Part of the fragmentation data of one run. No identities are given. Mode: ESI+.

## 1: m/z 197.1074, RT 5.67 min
        mass     Relative
-------------------------
      70.027          266
      72.042          136
      91.020           46
      98.026          571
     100.047           71
     123.064           44
     124.082          335
     126.049           59
     127.057           69
     137.042           48
     141.113          119
     153.040          145
     154.049          999
     169.110          174
     197.108          346

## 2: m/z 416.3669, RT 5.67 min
        mass     Relative
-------------------------
      88.039           60
     114.059           79
     119.054           51
     132.073          825
     133.077           73
     134.078           35
     150.089           35
     311.283          999
     312.289          336
     331.287           32
     416.367          237

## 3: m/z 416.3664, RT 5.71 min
        mass     Relative
-------------------------
      84.044           70
      88.040           54
     114.061          175
     119.054           46
     132.073          936
     133.078           68
     148.984           35
     150.085          151
     251.032           77
     283.237           36
     311.282          999
     312.286          278
     313.289           45
     416.369          274

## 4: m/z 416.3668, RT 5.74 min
        mass     Relative
-------------------------
      88.041           66
     114.059           89
     119.058           76
     132.074          809
     133.076          140
     150.085           49
     251.034           64
     311.283          999
     312.283          280
     313.294           96
     416.364          288

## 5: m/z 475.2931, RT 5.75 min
        mass     Relative
-------------------------
     147.089           35
     251.031          999
     252.031          132
     307.097          973
     308.100          191
     363.161          675
     364.164          262
     419.224           43
     473.317           41

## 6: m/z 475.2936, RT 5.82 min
        mass     Relative
-------------------------
     251.031          999
     252.035          161
     307.096          879
     308.101          143
     309.104           48
     363.162          679
     364.164          206
     365.164           32
     419.227           46

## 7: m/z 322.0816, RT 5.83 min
        mass     Relative
-------------------------
     147.996          172
     162.012          151
     165.955           59
     166.962          238
     167.969          999
     168.975           59
     169.969           73
     180.980           46
     181.987           75
     191.013           55
     224.000          872
     225.005           88
     225.998          145

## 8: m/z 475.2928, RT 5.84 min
        mass     Relative
-------------------------
     147.088           41
     251.031          999
     252.033          183
     269.048           39
     307.098          974
     308.103          189
     363.163          800
     364.166          285
     365.172           39
     419.220           40

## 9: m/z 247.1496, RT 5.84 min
        mass     Relative
-------------------------
      98.027           55
     103.022           96
     105.037           82
     107.027           72
     120.051          313
     124.057          999
     148.059          315
     154.048          349
     155.050           61
     165.087           96
     189.090           63
     245.115           61

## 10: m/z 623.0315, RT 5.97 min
        mass     Relative
-------------------------
     125.963           48
     269.922           55
     287.932           55
     289.930           70
     290.915           47
     291.926           52
     311.936           42
     329.948           42
     331.943          166
     333.939           42
     351.950          103
     353.947           41
     373.955           44
     393.963          224
     395.958           50
     413.970          165
     415.966          161
     455.982          207
     457.978           70
     475.990          228
     477.985          390
     540.004          999
     541.007           94
     558.015          337
     623.031          968

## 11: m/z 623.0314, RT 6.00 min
        mass     Relative
-------------------------
     125.962           40
     269.923           54
     287.932           38
     289.930           82
     290.914           43
     331.944          127
     333.939           48
     351.950           89
     352.935           40
     373.955           39
     391.967           42
     393.962          212
     413.970          130
     415.966          139
     455.982          190
     457.979           63
     475.989          222
     477.985          367
     540.004          999
     541.007           87
     558.015          327
     623.032          874

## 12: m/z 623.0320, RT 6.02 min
        mass     Relative
-------------------------
     269.922           44
     289.929           81
     290.913           40
     331.943          119
     351.950           96
     353.946           41
     393.963          215
     413.970          152
     415.966          136
     455.981          183
     457.980           42
     475.990          228
     477.985          422
     540.004          981
     541.006          101
     558.015          323
     623.031          999

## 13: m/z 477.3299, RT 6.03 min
        mass     Relative
-------------------------
     147.051           18
     148.060           19
     159.053           14
     215.122           51
     227.125           21
     251.029          105
     252.037           13
     284.164           15
     307.099           56
     308.095           12
     363.165           46
     364.164           14
     419.292           13
     475.303           13
     477.329          999

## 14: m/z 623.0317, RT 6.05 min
        mass     Relative
-------------------------
     125.962           38
     269.922           37
     274.918           41
     289.930           78
     290.913           42
     291.925           54
     309.940           40
     311.935           37
     329.948           46
     331.942          127
     333.940           45
     351.950          104
     353.947           67
     373.956           52
     393.963          260
     395.959           42
     413.970          183
     415.965          148
     455.983          201
     457.976           78
     475.989          266
     477.985          396
     478.981           38
     540.005          999
     541.005           88
     558.015          322
     623.032          818

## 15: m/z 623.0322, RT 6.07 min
        mass     Relative
-------------------------
     125.962           42
     269.921           56
     287.934           45
     289.930           85
     290.914           43
     291.926           43
     311.936           59
     329.948           52
     331.942          146
     333.939           44
     349.955           39
     351.951           85
     352.935           38
     353.945           61
     373.955           44
     393.963          253
     395.960           45
     413.970          145
     415.966          135
     455.982          228
     457.980           71
     475.989          256
     477.985          416
     540.004          999
     541.006           87
     558.016          357
     623.033          843

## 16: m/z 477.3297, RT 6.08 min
        mass     Relative
-------------------------
     148.060           28
     215.121           50
     216.127           16
     227.121           16
     251.030          106
     284.165           15
     307.095           92
     363.163           60
     475.331           14
     477.331          999

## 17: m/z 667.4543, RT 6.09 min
        mass     Relative
-------------------------
      81.032           26
      95.051           63
      97.066           23
     109.068           58
     123.087           68
     137.105           44
     179.158           21
     271.211           72
     283.248          174
     284.253           37
     299.245           57
     309.270           37
     311.281          138
     312.283           28
     495.437          999
     496.440          367
     497.444           57
     523.470           30

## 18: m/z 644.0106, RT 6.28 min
        mass     Relative
-------------------------
     255.215          234
     283.248          999
     284.255          254
     285.248           43
     311.281          297
     312.283          108
     441.155           49
     640.587          226
     641.402          199
     641.585          129
     642.412           64

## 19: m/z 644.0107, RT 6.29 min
        mass     Relative
-------------------------
     255.219          197
     256.218          130
     283.250          999
     284.253          340
     285.254           54
     311.281          242
     312.283           92
     640.589          169
     641.408          153
     641.591           74
     642.422          126
     644.013           45

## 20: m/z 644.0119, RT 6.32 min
        mass     Relative
-------------------------
     255.219          365
     256.217           68
     283.249          999
     284.252          223
     311.282          366
     312.284           75
     640.583          211
     641.409          117
     641.590          200
     641.934           46
     642.416           51
     644.017           89

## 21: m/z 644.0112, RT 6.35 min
        mass     Relative
-------------------------
     255.217          249
     256.219          115
     283.249          999
     284.255          274
     311.285          269
     312.286          115
     640.581           89
     641.409           83
     641.590          125

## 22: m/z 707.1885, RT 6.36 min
        mass     Relative
-------------------------
      71.047           15
      95.050           15
     109.068           22
     184.051           85
     198.954           45
     239.216           14
     299.063           15
     299.244           19
     341.257           60
     342.258           20
     381.290           23
     523.466           35
     537.486          182
     538.492           24
     563.494           39
     564.504           22
     565.519           31
     705.376           14
     705.508           16
     707.187          999

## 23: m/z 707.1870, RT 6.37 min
        mass     Relative
-------------------------
     109.070           18
     123.087           11
     137.106           11
     184.051           71
     198.955           30
     223.046            9
     227.016           11
     301.049            9
     341.257           72
     342.266            9
     357.060           12
     381.285           16
     523.470           21
     535.466           10
     537.489           76
     538.485           33
     539.494           20
     559.134           10
     563.500           27
     565.517           24
     566.513            9
     705.509           17
     707.187          999

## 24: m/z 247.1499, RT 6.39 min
        mass     Relative
-------------------------
      83.024           46
      98.026           69
     107.029           74
     120.050          141
     124.057          999
     125.057           37
     148.060          247
     149.066           46
     154.047           65
     165.088           77
     172.090           73

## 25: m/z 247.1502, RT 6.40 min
        mass     Relative
-------------------------
      70.024           38
     107.025           57
     120.052          144
     124.057          999
     125.062           59
     148.060          297
     154.048          104
     165.088           97
     172.089           44

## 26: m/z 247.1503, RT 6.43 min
        mass     Relative
-------------------------
      83.024           52
      98.027           40
     107.028           60
     120.051          142
     124.058          999
     125.060           45
     148.060          155
     154.048          134
     165.089           92
     189.089           38
     217.112           26

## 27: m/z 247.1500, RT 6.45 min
        mass     Relative
-------------------------
      70.024           42
      83.025           36
      98.024           46
     107.029           90
     120.051          184
     124.057          999
     125.057           37
     148.061          204
     154.048          135
     165.090           72

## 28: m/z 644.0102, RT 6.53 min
        mass     Relative
-------------------------
     105.042           52
     184.867           39
     255.216          313
     256.220          161
     283.249          999
     284.253          270
     311.283          209
     312.285           72
     640.587          131
     641.506           39
     641.588           98
     644.014          109

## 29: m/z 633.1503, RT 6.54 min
        mass     Relative
-------------------------
      91.023           15
     194.982           20
     207.015           16
     223.046           33
     224.046           14
     225.024           26
     227.022           18
     283.033           12
     284.997           48
     285.998           20
     286.996           25
     287.998           22
     299.050           26
     300.049           24
     301.047           33
     355.059           41
     356.062           39
     357.057           88
     358.054           16
     359.054           23
     361.017           25
     362.022           13
     371.093           19
     373.086           21
     374.096           17
     631.499           11
     633.150          999

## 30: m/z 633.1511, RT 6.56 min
        mass     Relative
-------------------------
     223.044           45
     224.048           12
     225.025           33
     226.026           16
     227.022           13
     266.984           11
     268.981           11
     281.036           16
     283.033           19
     284.995           39
     286.995           45
     287.992            9
     299.052           43
     300.049           27
     301.048           26
     302.045           10
     343.001           11
     355.059           65
     356.060           34
     357.059           80
     358.059           27
     359.057           10
     360.019           17
     361.020           25
     372.098           13
     373.087           28
     431.076           15
     633.150          999

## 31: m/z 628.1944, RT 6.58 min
        mass     Relative
-------------------------
      73.009           78
     149.019           99
     167.031           51
     207.011           86
     223.045          507
     224.045           98
     225.025          241
     266.985          155
     281.037          108
     282.036           48
     284.997          494
     285.996          117
     286.994           70
     299.048          466
     300.048          149
     301.046           58
     341.009           97
     355.061          999
     356.061          449
     357.059          174
     359.020          324
     360.019          107
     361.018           71
     371.093          157
     372.092           89
     373.082           69
     429.081           85
     625.033          100

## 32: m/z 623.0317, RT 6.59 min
        mass     Relative
-------------------------
     125.963           47
     269.923           54
     287.934           47
     289.931           86
     290.913           50
     291.927           36
     311.935           35
     329.947           45
     331.944          161
     333.938           42
     351.950          104
     352.936           35
     353.945           54
     355.061           38
     373.955           58
     393.964          229
     395.960           38
     413.970          154
     415.967          165
     455.982          219
     457.978           78
     475.988          234
     477.985          416
     478.984           46
     540.004          999
     541.006           98
     558.015          349
     623.031          827

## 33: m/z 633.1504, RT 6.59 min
        mass     Relative
-------------------------
     149.017           10
     223.047           40
     224.046           18
     225.037           31
     226.029           11
     227.023           24
     266.987           17
     281.037           19
     284.997           30
     285.996           32
     286.993           40
     299.047           43
     300.048           21
     301.049           33
     341.004           11
     343.002           17
     355.060           68
     356.061           58
     357.059          106
     358.056           24
     359.021           12
     359.055           19
     360.018           19
     361.016           27
     371.096           10
     373.090           11
     431.083           17
     633.151          999

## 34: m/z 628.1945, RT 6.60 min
        mass     Relative
-------------------------
      73.009           88
     167.030           62
     207.011           70
     223.045          539
     224.045          102
     225.025          257
     266.984          132
     281.036          169
     282.040           88
     284.997          403
     285.995          112
     286.995           76
     297.071           75
     299.048          569
     300.049          105
     301.048           47
     303.008           50
     341.010          110
     355.060          999
     356.059          416
     357.058          227
     359.019          258
     360.021           86
     361.019           72
     371.095          170
     372.092           61
     373.073           49
     429.081           83

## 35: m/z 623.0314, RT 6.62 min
        mass     Relative
-------------------------
     125.963           43
     269.922           58
     289.930           77
     290.914           48
     291.926           43
     309.940           40
     329.948           52
     331.943          124
     333.937           40
     351.949           96
     353.947           43
     373.958           50
     393.963          241
     395.960           38
     413.969          145
     415.966          160
     455.983          215
     457.979           74
     475.989          241
     477.985          425
     540.004          999
     541.005          100
     558.014          336
     623.032          900

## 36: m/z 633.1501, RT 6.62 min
        mass     Relative
-------------------------
      73.009           54
     149.018           27
     223.044           50
     224.046           28
     225.039           59
     266.986           30
     282.033           24
     285.001           50
     285.996           51
     286.993           48
     299.051           69
     300.047           25
     301.046           76
     341.012           25
     355.057           40
     356.062           74
     357.062          126
     358.064           46
     359.025           29
     360.014           21
     361.017           40
     362.014           48
     373.093           40
     523.464           20
     630.461           27
     631.495           33
     633.150          999

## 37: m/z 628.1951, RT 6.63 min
        mass     Relative
-------------------------
      73.009           84
      91.021           81
     149.017          129
     207.011          109
     223.046          377
     224.045          101
     225.025          254
     266.986          194
     281.034          107
     283.249           85
     284.996          368
     285.996          190
     286.990          112
     299.048          552
     300.058           91
     301.044           98
     303.010           80
     341.013           99
     355.061          999
     356.057          293
     357.056          146
     358.059          132
     359.023          231
     360.023          102
     371.088           83
     429.087           83
     625.033          305
     625.284          104

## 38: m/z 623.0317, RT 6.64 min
        mass     Relative
-------------------------
     125.962           36
     269.923           49
     287.934           55
     289.930           70
     290.914           42
     291.925           39
     331.943          103
     333.938           35
     351.951          103
     352.936           35
     353.946           54
     373.955           48
     391.968           34
     393.964          230
     395.959           48
     413.970          158
     415.965          145
     455.982          186
     457.977           66
     475.989          231
     477.985          361
     478.981           33
     540.004          999
     541.006           94
     558.015          296
     620.412           49
     620.911           44
     623.032          799

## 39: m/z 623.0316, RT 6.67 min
        mass     Relative
-------------------------
     125.962           43
     269.923           41
     287.934           45
     289.930           62
     290.914           56
     291.926           56
     311.936           49
     329.946           42
     331.944          150
     351.950          109
     352.934           41
     353.946           44
     373.956           45
     391.967           37
     393.963          236
     395.958           48
     413.969          153
     415.965          127
     455.982          208
     457.977           53
     475.989          241
     477.984          374
     540.004          999
     541.007           89
     558.015          342
     620.412           43
     620.911           42
     623.031          871

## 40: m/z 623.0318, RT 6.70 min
        mass     Relative
-------------------------
     125.962           55
     269.923           37
     287.934           40
     289.930           68
     290.914           42
     309.941           40
     311.936           42
     329.949           42
     331.943          133
     333.939           39
     351.950           83
     353.945           52
     373.956           46
     391.966           46
     393.963          234
     395.959           40
     413.971          150
     415.966          126
     455.982          213
     457.979           72
     475.990          269
     477.985          394
     478.979           36
     540.004          999
     541.008          107
     558.014          318
     620.412           40
     623.032          878

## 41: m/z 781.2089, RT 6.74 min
        mass     Relative
-------------------------
      85.068           28
     198.954           77
     223.041           60
     247.137           77
     299.247           45
     393.286           52
     411.337           33
     413.261           42
     523.470          619
     524.478          199
     551.497           33
     725.435           45
     726.435           31
     779.578           30
     781.208          999

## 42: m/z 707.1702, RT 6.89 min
        mass     Relative
-------------------------
     109.070           33
     194.981          346
     195.985           28
     223.045           70
     224.045           19
     225.028           28
     225.040           37
     281.038           18
     284.998           26
     286.993           28
     299.051           67
     300.047           31
     301.045           43
     343.006           21
     355.061           76
     356.062           73
     357.058          101
     358.058           39
     359.018           28
     360.019           30
     361.019           44
     373.090           26
     431.082           26
     509.455           42
     510.458           47
     537.485           58
     704.456           39
     707.170          999

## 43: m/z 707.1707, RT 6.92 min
        mass     Relative
-------------------------
     149.018           34
     194.982          416
     195.984           41
     223.045           61
     224.048           29
     225.026           45
     226.025           23
     281.037           24
     284.997           52
     285.997           30
     286.995           48
     299.050           43
     300.049           34
     301.047           46
     355.057           84
     356.061           67
     357.058          121
     358.058           32
     359.019           44
     360.020           40
     361.018           63
     373.088           33
     431.077           29
     509.454           37
     510.455           41
     537.487           56
     704.457           43
     707.170          999

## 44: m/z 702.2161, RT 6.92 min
        mass     Relative
-------------------------
      73.009           48
     149.018           62
     167.031           47
     194.982          999
     195.986           45
     223.045          245
     224.045           59
     225.026          113
     266.983           80
     281.036          113
     284.995          212
     285.997           75
     299.048          321
     300.050           56
     301.046           50
     341.007           93
     355.060          648
     356.060          242
     357.058          158
     359.020          270
     360.019          101
     361.016           60
     371.095          115
     372.093           50
     429.083          143
     430.083           51
     509.454          208
     510.457           58

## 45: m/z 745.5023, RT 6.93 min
        mass     Relative
-------------------------
     176.969           23
     184.051           25
     194.982          999
     195.985           49
     299.244           22
     475.244           22
     503.265           21
     551.502          137
     552.506           51
     573.483           66
     745.502          171

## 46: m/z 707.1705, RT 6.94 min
        mass     Relative
-------------------------
     184.051           30
     194.981          547
     195.984           37
     223.045           47
     224.045           40
     225.039           46
     284.998           54
     285.996           30
     286.994           62
     299.049           84
     300.050           35
     301.046           53
     355.059          108
     356.060           58
     357.059          165
     358.059           38
     359.018           54
     360.022           50
     361.018           59
     371.094           26
     373.088           45
     431.080           47
     509.457           64
     510.458           74
     537.489           58
     703.453           26
     704.459           60
     707.171          999

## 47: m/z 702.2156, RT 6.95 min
        mass     Relative
-------------------------
     149.018           26
     167.030           27
     176.967           27
     194.982          999
     195.983           40
     223.044          149
     224.047           33
     225.025           67
     266.985           34
     281.037           48
     284.995           96
     285.997           27
     297.070           40
     299.050          186
     300.050           56
     341.007           41
     355.061          356
     356.061          125
     357.057           77
     359.017          168
     360.019           49
     371.093           76
     429.081           65
     430.083           31
     431.081           27
     509.453          191
     510.457           91
     531.437           51

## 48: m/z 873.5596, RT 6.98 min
        mass     Relative
-------------------------
     194.982          107
     299.241            9
     509.457           17
     510.454            7
     617.315           32
     618.323            9
     631.336           27
     632.325            7
     645.342           28
     646.345           14
     659.365           15
     660.378            7
     703.455           27
     704.460           13
     725.434           14
     726.444           10
     873.558          999

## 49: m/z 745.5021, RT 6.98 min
        mass     Relative
-------------------------
     109.067           22
     176.968           33
     184.050           60
     194.981          999
     195.987           58
     551.503          154
     552.504           72
     573.482           37
     685.437           21
     745.497          123

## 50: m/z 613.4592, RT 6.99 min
        mass     Relative
-------------------------
     215.121           25
     255.215           77
     283.194           24
     283.251          127
     284.255           31
     611.419           32
     613.458          999

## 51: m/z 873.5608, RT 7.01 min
        mass     Relative
-------------------------
     194.982          208
     195.988           26
     271.206           15
     509.458           49
     510.460           50
     617.313           57
     618.316           22
     631.334           28
     632.343           15
     645.350           31
     646.345           17
     659.359           29
     703.458           82
     704.461           44
     725.433           32
     873.559          999

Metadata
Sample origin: Staphylococcus sp.
MS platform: impact HD
This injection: material: culture extract of skin isolate; medium: TSB; extract: SPE HLB, 100% MeOH elution; setting: human skin isolate
Project: Human Skin Microbiome Isolates
MassIVE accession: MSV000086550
